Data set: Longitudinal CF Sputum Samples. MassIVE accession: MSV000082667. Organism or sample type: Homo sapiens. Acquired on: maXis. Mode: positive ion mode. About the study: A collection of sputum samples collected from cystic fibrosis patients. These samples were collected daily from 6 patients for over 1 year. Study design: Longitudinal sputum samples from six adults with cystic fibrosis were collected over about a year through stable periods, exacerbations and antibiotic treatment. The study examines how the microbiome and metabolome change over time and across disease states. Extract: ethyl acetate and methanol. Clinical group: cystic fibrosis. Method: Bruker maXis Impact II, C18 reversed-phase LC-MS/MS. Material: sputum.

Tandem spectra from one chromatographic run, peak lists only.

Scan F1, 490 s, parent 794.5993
intense (over 40%): 184.0720
moderate (10 to 40%): 605.5479, 606.5511
faint (up to 10%): 138.0538, 168.0629, 185.0753, 204.0842, 264.2695, 265.2531, 282.2769, 341.3066, 352.2869, 353.2831, 366.1342, 502.4993, 589.5555, 607.5503, 735.5228, 736.5233, 794.6006

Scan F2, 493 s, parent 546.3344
intense (over 40%): 375.1709, 431.2328
moderate (10 to 40%): 263.0521, 319.1085, 376.1833, 431.4578, 487.2907
faint (up to 10%): 120.9669, 133.1007, 150.1012, 159.0715, 184.0739, 248.1406, 253.1712, 267.2090, 320.1337, 325.2159, 349.3093, 376.4012, 393.2044, 433.2367, 461.2607

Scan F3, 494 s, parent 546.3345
intense (over 40%): 375.1709, 376.1781
moderate (10 to 40%): 319.1054, 431.2372, 432.2400
faint (up to 10%): 135.0769, 169.0900, 182.0736, 205.1018, 215.1402, 262.1124, 281.0516, 295.1463, 305.2409, 308.1204, 320.0996, 364.2741, 404.0870, 417.2882, 487.3078, 488.2945, 527.4105

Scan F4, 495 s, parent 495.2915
intense (over 40%): 173.1328
moderate (10 to 40%): 123.0417, 136.1209, 159.1243, 160.1185, 174.1345, 185.0767, 185.1317, 186.1337, 187.1450, 255.2147, 327.2384, 492.3304, 495.2907
faint (up to 10%): 98.9843, 117.0897, 179.1128, 224.0987, 227.1406, 305.0719, 383.1660, 406.3887

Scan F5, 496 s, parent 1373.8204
intense (over 40%): 366.1391, 512.1918
moderate (10 to 40%): 367.1408, 513.1976
faint (up to 10%): 97.0641, 292.0971, 362.2912, 368.1337, 482.3028, 520.5082, 528.1882, 539.5210, 627.5403, 722.6125, 737.5701, 809.5144, 846.6100, 862.6215, 863.6261, 884.5294, 1356.8873, 1366.6187

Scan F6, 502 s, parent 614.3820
intense (over 40%): 138.0553, 168.0643, 264.2659
moderate (10 to 40%): 126.0530, 127.0412, 139.0580, 204.0881, 265.2668, 282.2803, 283.2795, 311.1667, 320.2861, 366.1384, 502.4987, 520.5041, 521.5134, 612.4030
faint (up to 10%): 186.0733, 205.0869, 295.1425, 503.5034, 522.5158

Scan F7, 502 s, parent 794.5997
intense (over 40%): 184.0724
moderate (10 to 40%): 605.5477, 606.5516
faint (up to 10%): 185.0735, 265.2549, 589.5562, 603.5350, 607.5506, 653.5529, 735.5363, 736.5469, 791.6422, 794.6025

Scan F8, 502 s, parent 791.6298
intense (over 40%): 184.0727, 605.5502
moderate (10 to 40%): 185.0754, 606.5508
faint (up to 10%): 265.2519, 339.2882, 341.3047, 352.2843, 603.5283, 604.5357, 607.5488, 735.5178, 787.6055, 788.6135, 791.6205

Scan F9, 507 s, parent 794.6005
intense (over 40%): 184.0722
moderate (10 to 40%): 605.5473, 606.5510, 735.5275, 794.6010
faint (up to 10%): 146.9852, 185.0768, 194.9992, 265.2499, 267.2653, 339.2880, 341.3042, 352.2823, 589.5525, 607.5499, 611.5345, 736.5317, 737.5421, 790.6261, 791.6344

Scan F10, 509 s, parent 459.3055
intense (over 40%): 457.3450, 459.3041
moderate (10 to 40%): 109.1052
faint (up to 10%): 127.0836, 144.0971, 150.1019, 151.0717, 179.1081, 339.2921, 361.2721, 413.3720, 457.2823

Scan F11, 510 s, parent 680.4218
intense (over 40%): 680.4213
moderate (10 to 40%): 184.0743
faint (up to 10%): 123.0822, 227.1289, 254.1434, 269.1280, 277.1500, 324.1858, 325.1953, 393.2316, 417.8138, 495.2542, 496.4101, 551.3355, 552.3253, 607.3932, 608.3911, 663.4473, 677.3507, 677.4055, 678.3964, 678.4876

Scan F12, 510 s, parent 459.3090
intense (over 40%): 459.3083
moderate (10 to 40%): 457.3513
faint (up to 10%): 107.0863, 147.1180, 160.1172, 206.0539, 220.1722, 227.0176, 253.1107, 255.1119, 261.2470, 293.2074, 338.2016

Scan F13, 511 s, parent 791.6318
intense (over 40%): 184.0732, 605.5497
moderate (10 to 40%): 185.0775, 606.5526
faint (up to 10%): 146.9823, 186.0782, 265.2543, 339.2900, 352.2807, 603.5352, 604.5327, 607.5555, 735.5311, 788.6075, 791.6347

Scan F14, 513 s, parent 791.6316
intense (over 40%): 184.0724, 605.5490
moderate (10 to 40%): 606.5510
faint (up to 10%): 185.0754, 186.0769, 341.3048, 352.2864, 603.5359, 604.5339, 607.5518, 735.5298, 787.5984, 788.6053

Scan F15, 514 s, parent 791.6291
intense (over 40%): 184.0722, 605.5475
moderate (10 to 40%): 185.0762, 606.5525
faint (up to 10%): 186.0801, 265.2512, 339.2901, 603.5299, 604.5427, 607.5612, 735.5277, 787.6007, 788.6108, 791.6283

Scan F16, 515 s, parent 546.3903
intense (over 40%): 374.3779
moderate (10 to 40%): 95.0815, 119.0863, 135.1134, 375.3807, 392.3901, 393.3824
faint (up to 10%): 93.0747, 106.0754, 133.0687, 137.1332, 138.1283, 155.0126, 155.1082, 156.0097, 264.2621, 331.3432, 375.1713, 376.3806, 472.3516, 509.2770, 546.3849

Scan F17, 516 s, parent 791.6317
intense (over 40%): 184.0726, 605.5472
moderate (10 to 40%): 606.5526
faint (up to 10%): 185.0769, 265.2560, 339.2913, 352.2801, 603.5344, 604.5353, 607.5565, 735.5325, 787.5979, 788.6071, 789.6161, 791.6282

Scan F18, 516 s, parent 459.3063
intense (over 40%): 459.3070
moderate (10 to 40%): 385.7762, 457.3456
faint (up to 10%): 137.0923, 260.2429

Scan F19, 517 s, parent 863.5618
intense (over 40%): 184.0738, 603.5339, 605.5497
moderate (10 to 40%): 185.0762, 283.0165, 389.3040, 600.5096, 601.5151, 604.5386, 606.5502
faint (up to 10%): 109.1045, 123.1165, 126.0607, 165.1656, 243.2153, 266.2535, 317.0598, 335.1530, 417.2422, 652.5237, 808.5938, 842.5943

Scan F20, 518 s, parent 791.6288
intense (over 40%): 184.0728, 605.5477
moderate (10 to 40%): 185.0755, 606.5517
faint (up to 10%): 265.2507, 267.2661, 339.2877, 341.3087, 352.2851, 603.5342, 604.5344, 607.5572, 787.5996, 788.6055

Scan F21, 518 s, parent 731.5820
intense (over 40%): 184.0735
moderate (10 to 40%): 337.2730, 339.2867
faint (up to 10%): 185.0763, 307.2979, 308.2936, 338.2731, 340.2910, 341.2929, 364.2987, 365.2990, 392.2965, 466.3286, 587.5392, 588.5380, 589.5527, 590.5512, 591.5684

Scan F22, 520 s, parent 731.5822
intense (over 40%): 184.0729
moderate (10 to 40%): 337.2721, 339.2867
faint (up to 10%): 123.1214, 185.0771, 307.2996, 308.2940, 338.2780, 340.2880, 392.2873, 587.5370, 588.5536, 589.5540, 590.5491, 591.5693

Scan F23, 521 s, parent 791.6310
intense (over 40%): 184.0730
moderate (10 to 40%): 185.0761, 605.5488, 606.5524
faint (up to 10%): 186.0795, 265.2538, 341.3058, 352.2850, 603.5308, 604.5374, 607.5576, 788.6122

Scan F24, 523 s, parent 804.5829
intense (over 40%): 184.0728
moderate (10 to 40%): 146.9816
faint (up to 10%): 105.0706, 140.0693, 185.0769, 186.0774, 361.2726, 385.2701, 387.2888, 504.3565, 603.5312, 606.5536, 625.5102, 663.5833, 667.5897, 745.4653, 746.5058, 749.5059, 750.5096, 800.6459, 801.6700, 802.6799

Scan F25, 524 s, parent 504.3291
intense (over 40%): 504.3263
moderate (10 to 40%): 332.1839, 392.1980, 444.3054, 445.3077
faint (up to 10%): 110.1053, 124.1159, 151.1542, 190.1271, 194.0922, 207.1368, 208.1476, 209.1118, 216.0967, 218.1199, 236.1280, 254.1398, 256.1517, 319.1035, 375.1668, 388.2392, 449.2377

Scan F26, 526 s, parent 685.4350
intense (over 40%): 184.0743, 685.4286
moderate (10 to 40%): 552.3374, 683.4301
faint (up to 10%): 125.0114, 165.1100, 170.1110, 278.2864, 311.2939, 316.1484, 365.1226, 382.1736, 389.2493, 492.3812, 502.3148, 510.3912, 539.3956, 607.4343, 608.4434, 672.5568, 682.4059, 683.3731

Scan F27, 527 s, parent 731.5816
intense (over 40%): 184.0728
moderate (10 to 40%): 337.2696, 339.2876
faint (up to 10%): 185.0763, 307.2997, 338.2746, 340.2894, 392.2901, 393.2963, 587.5370, 588.5461, 589.5491, 590.5610, 591.5613

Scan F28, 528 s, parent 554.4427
intense (over 40%): 340.3196
moderate (10 to 40%): 123.1152, 124.1178, 283.2565, 341.3175, 554.4409
faint (up to 10%): 84.0817, 124.9996, 133.0888, 151.0735, 191.1479, 221.0812, 222.1206, 225.0392, 225.0821, 230.1181, 250.1668, 254.1151, 342.3283, 367.3269, 410.2706, 418.3000

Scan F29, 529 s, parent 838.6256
intense (over 40%): 184.0734
moderate (10 to 40%): 208.0002, 361.2742, 652.5241, 655.5627, 656.5606, 776.5921, 836.6545
faint (up to 10%): 134.1045, 203.1771, 262.0484, 339.2839, 362.2725, 398.2657, 577.5219, 578.5266, 630.5525, 651.5187, 653.5933, 777.5330, 778.5933, 835.6865

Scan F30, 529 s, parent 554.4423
intense (over 40%): 340.3180
moderate (10 to 40%): 102.0930, 123.1148, 185.0871, 223.0597, 237.0707, 276.1653, 283.2642, 284.2721, 285.0100, 299.0602, 300.0687, 341.3204, 366.3433, 554.4429
faint (up to 10%): 123.0867, 124.1233, 193.0914, 281.0963, 287.0062, 356.0721, 488.2513

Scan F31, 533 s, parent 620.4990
intense (over 40%): 104.1052, 109.0664, 143.0197, 153.0870, 184.0717, 258.1494, 264.2734, 294.1726, 318.2691, 328.2175, 393.9613, 477.9844, 478.0215, 479.3331, 505.3113, 517.3714, 540.0016, 540.9947
moderate (10 to 40%): 239.1470, 457.9767, 601.4532, 617.4548

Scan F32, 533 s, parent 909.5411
intense (over 40%): 184.0727, 283.0185
moderate (10 to 40%): 627.5441, 628.5261, 629.5338, 652.5585, 653.5490, 726.5826, 847.6788, 850.6060, 907.5344, 909.5418
faint (up to 10%): 124.1057, 443.2504, 458.2883, 463.1962, 482.2801, 492.2866, 631.5729, 897.2834, 906.7249, 907.7469

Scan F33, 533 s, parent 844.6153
intense (over 40%): 184.0731
moderate (10 to 40%): 185.0781, 785.5355, 786.5595, 787.5558, 789.5874, 844.6089
faint (up to 10%): 107.0870, 146.9762, 311.1498, 319.3217, 429.3668, 461.3560, 478.2458, 639.5748, 640.5672, 656.5806, 657.5645, 661.5611, 662.5904, 784.5235, 842.6477

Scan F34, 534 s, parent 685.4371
intense (over 40%): 685.4351
moderate (10 to 40%): 184.0733
faint (up to 10%): 165.0519, 167.0546, 237.1109, 241.1922, 248.1722, 299.0403, 305.2227, 321.1761, 352.2093, 362.2825, 380.2441, 468.3258, 492.3066, 496.2801, 552.3283, 553.3296, 607.3811, 607.4216, 608.4301, 667.4652

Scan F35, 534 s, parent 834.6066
intense (over 40%): 184.0724
moderate (10 to 40%): 361.2783, 651.5280, 776.5939
faint (up to 10%): 185.0746, 389.3016, 577.5214, 649.5204, 652.5337, 652.5969, 652.6332, 653.6013, 693.6102, 747.4839, 775.5123, 775.6100, 777.5526, 777.5882, 777.6443, 778.5966, 831.7004, 832.7090

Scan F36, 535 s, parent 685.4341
intense (over 40%): 685.4367
moderate (10 to 40%): 184.0755
faint (up to 10%): 184.1077, 207.0643, 230.1143, 301.2113, 313.1435, 352.2163, 363.1622, 435.2900, 496.2728, 547.4799, 552.3192, 553.3316, 569.5906, 573.9677, 607.4317, 608.4288, 609.3892, 664.4744, 665.4622, 667.4857

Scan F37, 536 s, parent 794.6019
intense (over 40%): 184.0730
moderate (10 to 40%): 606.5496, 735.5311, 794.6052
faint (up to 10%): 146.9800, 185.0773, 589.5555, 605.5488, 607.5526, 653.5524, 736.5311, 737.5385, 790.6324, 791.6334

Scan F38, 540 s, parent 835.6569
intense (over 40%): 184.0733
moderate (10 to 40%): 86.0947, 146.9837, 163.1501, 361.2679, 651.5320, 652.5526, 652.6146, 653.5327, 653.5931, 775.5250, 776.5198, 776.5891, 835.6660
faint (up to 10%): 151.0760, 362.2845, 576.5113, 630.5593, 654.6057, 774.5759, 833.5939, 833.6513

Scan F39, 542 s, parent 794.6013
intense (over 40%): 184.0727
moderate (10 to 40%): 735.5286, 736.5308, 794.6052
faint (up to 10%): 86.0961, 146.9823, 164.9896, 185.0755, 589.5555, 605.5473, 606.5531, 607.5544, 611.5345, 612.5358, 737.5367, 792.5862

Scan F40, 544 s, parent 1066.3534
intense (over 40%): 703.5749, 704.5819, 725.5557
moderate (10 to 40%): 184.0727, 705.5865, 726.5611, 795.5917
faint (up to 10%): 185.0748, 378.1930, 505.3835, 545.3557, 594.4858, 664.4399, 725.7553, 727.5640, 742.5365, 746.6222, 794.6147, 808.6100, 828.5602, 879.6823

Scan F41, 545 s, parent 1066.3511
intense (over 40%): 703.5782, 725.5641
moderate (10 to 40%): 184.0716, 704.5829, 705.5750, 726.5563
faint (up to 10%): 204.0871, 229.1561, 405.1813, 587.5741, 726.6494, 727.5743, 728.5848, 753.3663, 772.5837, 808.5855, 809.5818, 844.5503, 853.9575, 887.6720

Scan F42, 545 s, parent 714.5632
intense (over 40%): 184.0737
moderate (10 to 40%): 379.2136, 703.5690
faint (up to 10%): 185.0772, 323.1444, 324.1564, 337.2773, 339.2872, 378.2774, 379.2836, 380.2107, 415.1715, 472.2459, 489.2101, 527.2687, 542.4937, 545.2693, 575.5429, 584.3286, 666.4800, 704.5646, 705.5893

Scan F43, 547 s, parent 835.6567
intense (over 40%): 184.0738
moderate (10 to 40%): 185.0742, 361.2775, 474.3684, 652.5997, 775.5186, 776.5884, 777.5863
faint (up to 10%): 118.0846, 145.1033, 146.9809, 389.3112, 577.5138, 617.5152, 651.5186, 652.5371, 653.5544, 666.4898, 693.6160, 774.5844, 776.5345, 835.6675

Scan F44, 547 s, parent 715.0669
intense (over 40%): 184.0734
moderate (10 to 40%): 339.2889, 703.5630
faint (up to 10%): 167.1750, 185.0763, 259.1675, 281.3021, 286.1416, 323.1470, 337.2746, 362.2615, 521.2617, 550.2976, 561.9425, 573.5018, 576.5435, 577.5076, 599.3800, 666.4847, 667.4889, 713.4867, 713.5667

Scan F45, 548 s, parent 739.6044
intense (over 40%): 184.0729, 381.2970
moderate (10 to 40%): 382.3011, 683.5016
faint (up to 10%): 86.0948, 123.1156, 146.9834, 185.0739, 186.0804, 262.1104, 293.2790, 339.2874, 361.2754, 380.2535, 521.2847, 537.5323, 559.3986, 599.4917, 599.5326, 601.4968, 603.5376, 681.4805

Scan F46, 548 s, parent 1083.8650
intense (over 40%): 725.5550
moderate (10 to 40%): 184.0744, 666.4895, 726.5642, 727.5623
faint (up to 10%): 232.1084, 424.3126, 542.4868, 667.4773, 703.5638, 725.6573, 726.4985, 766.6476, 784.5861, 794.6001, 826.6414

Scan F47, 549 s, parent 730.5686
intense (over 40%): 184.0731, 339.2875
moderate (10 to 40%): 337.2713, 543.4962, 544.4888, 587.5345, 590.5558, 668.4863, 727.5591
faint (up to 10%): 95.0858, 135.1249, 146.9805, 185.0724, 307.2951, 338.2721, 340.2947, 392.2879, 542.4928, 589.5599, 666.4752, 667.4700, 726.5621

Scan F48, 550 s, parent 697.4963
intense (over 40%): 184.0709
moderate (10 to 40%): 117.0886, 175.1335, 273.1911, 337.2757
faint (up to 10%): 115.0767, 157.1204, 186.1199, 215.1610, 223.1066, 233.1768, 256.1464, 291.2103, 349.2866, 367.2685, 447.2991, 506.3405, 559.5007, 561.5217, 563.3690, 622.4159, 636.4417

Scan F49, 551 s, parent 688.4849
intense (over 40%): 184.0740, 685.4337, 686.4371
moderate (10 to 40%): 117.0880, 175.1347
faint (up to 10%): 133.0868, 205.2029, 216.1698, 231.1536, 232.1533, 300.2566, 314.2783, 389.2488, 427.2236, 448.2860, 480.3218, 522.3842, 558.4212, 563.3625, 621.4067, 623.4285, 659.4715

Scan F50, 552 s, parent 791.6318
intense (over 40%): 184.0730
moderate (10 to 40%): 185.0766, 605.5482
faint (up to 10%): 186.0774, 265.2522, 603.5370, 606.5523, 607.5567, 735.5294, 787.6031, 788.6188, 791.6341

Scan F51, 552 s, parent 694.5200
intense (over 40%): 184.0738
moderate (10 to 40%): 117.0921, 175.1291, 177.1159, 186.1305, 313.2053, 505.3303, 507.3996, 692.5217
faint (up to 10%): 113.0604, 215.1459, 316.1624, 318.1328, 342.1559, 361.2706, 389.2545, 447.2917, 500.3679, 505.3720, 509.3756, 550.4759, 621.4573

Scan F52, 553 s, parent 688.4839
intense (over 40%): 184.0729, 685.4351, 686.4436
moderate (10 to 40%): 115.0747, 117.0940, 185.0715
faint (up to 10%): 104.1060, 155.1036, 173.1190, 175.1310, 193.1404, 233.1754, 267.1160, 371.2561, 447.3429, 482.4842, 507.4280, 549.5267, 591.4846, 628.4389, 683.8513, 686.4969

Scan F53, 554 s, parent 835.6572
intense (over 40%): 184.0725
moderate (10 to 40%): 361.2735, 363.2825, 651.5228, 653.5522, 776.5984, 835.6517
faint (up to 10%): 279.1290, 362.2797, 527.3405, 649.5362, 650.5927, 652.5306, 652.5947, 693.6073, 775.5080, 776.5186, 777.5750, 832.5752, 832.7050, 833.5963, 833.6652

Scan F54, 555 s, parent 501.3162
intense (over 40%): 501.3127
faint (up to 10%): 109.0685, 118.0950, 121.0676, 125.0909, 140.0674, 260.2460, 277.1786, 361.2617, 363.2854, 364.3051, 444.2996, 499.3823

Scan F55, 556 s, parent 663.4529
intense (over 40%): 184.0718, 495.2663, 496.2670, 551.3278
moderate (10 to 40%): 439.1942, 439.2204, 552.3280, 553.3393, 607.4017, 608.3940, 663.4499
faint (up to 10%): 121.1017, 125.0945, 197.1226, 247.1312, 270.1138, 383.1510, 482.3923, 490.3716, 497.2704, 607.5275, 609.3932

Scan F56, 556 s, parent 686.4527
intense (over 40%): 184.0677, 279.1217, 445.1833, 447.3024
moderate (10 to 40%): 146.9796, 157.1167, 184.1958, 204.1070, 219.1662, 219.1814, 280.1320, 309.1776, 327.2864, 337.2724, 501.2312, 552.3181, 553.3282, 557.3065, 573.3065, 575.4949, 603.4185, 609.3860

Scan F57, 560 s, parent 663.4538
intense (over 40%): 184.0718, 495.2633, 551.3260
moderate (10 to 40%): 439.2080, 440.2103, 496.2695, 552.3347, 553.3282, 607.3834, 608.4005, 663.4481
faint (up to 10%): 147.1167, 184.1039, 185.0719, 195.0997, 377.1369, 383.1428, 419.2374, 495.3439, 548.3215, 603.3666, 609.4073

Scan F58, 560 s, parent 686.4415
intense (over 40%): 686.4405
moderate (10 to 40%): 184.0727
faint (up to 10%): 95.0855, 146.9820, 197.0784, 211.0877, 283.2516, 311.3128, 315.2376, 325.0940, 351.1723, 357.2729, 460.2757, 481.4634, 496.2652, 501.4339, 505.3361, 551.5087, 553.3232, 650.1571, 666.6570, 683.4656

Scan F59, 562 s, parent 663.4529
intense (over 40%): 184.0723, 495.2667, 496.2584, 551.3243, 607.3928
moderate (10 to 40%): 439.2045, 552.3275, 608.4106
faint (up to 10%): 86.0982, 125.0001, 175.0966, 184.1154, 185.0795, 255.1530, 363.1759, 363.2872, 413.3156, 440.2008, 495.3381, 497.2600, 551.4323, 553.3396

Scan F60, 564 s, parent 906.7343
intense (over 40%): 184.0742
moderate (10 to 40%): 283.0219, 627.5392, 628.5309, 629.5349, 630.5424, 903.7136, 906.7238
faint (up to 10%): 124.0873, 184.1159, 185.0801, 242.1166, 278.0547, 341.3058, 381.1520, 629.5839, 724.6627, 726.6324, 814.6977, 836.6527, 904.6761, 904.7253

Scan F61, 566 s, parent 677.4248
intense (over 40%): 495.2661, 551.3311, 607.3888, 663.4512
moderate (10 to 40%): 439.1967, 496.2676, 552.3282, 608.3921, 664.4597, 677.4176
faint (up to 10%): 161.0994, 161.1299, 184.0745, 265.2667, 293.1395, 406.1994, 495.3528, 537.5177, 543.3178, 607.5349, 617.4003, 675.4597

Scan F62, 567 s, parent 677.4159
intense (over 40%): 495.2645, 551.3251, 607.3900, 663.4563
moderate (10 to 40%): 184.0730, 439.2065, 496.2605, 552.3354, 608.3920
faint (up to 10%): 174.0525, 247.1271, 250.2623, 265.1427, 313.2749, 363.2563, 383.1411, 440.1931, 505.2859, 617.4043, 618.4819, 663.5502, 675.4320

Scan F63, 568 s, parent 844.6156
intense (over 40%): 184.0731
moderate (10 to 40%): 785.5320
faint (up to 10%): 86.0962, 97.0995, 135.1143, 146.9820, 184.1507, 201.1158, 423.2095, 518.4024, 550.2971, 643.5921, 656.5800, 657.5732, 778.5364, 786.5416, 786.5875, 787.5627, 788.5643, 789.5629, 812.6868, 844.6238
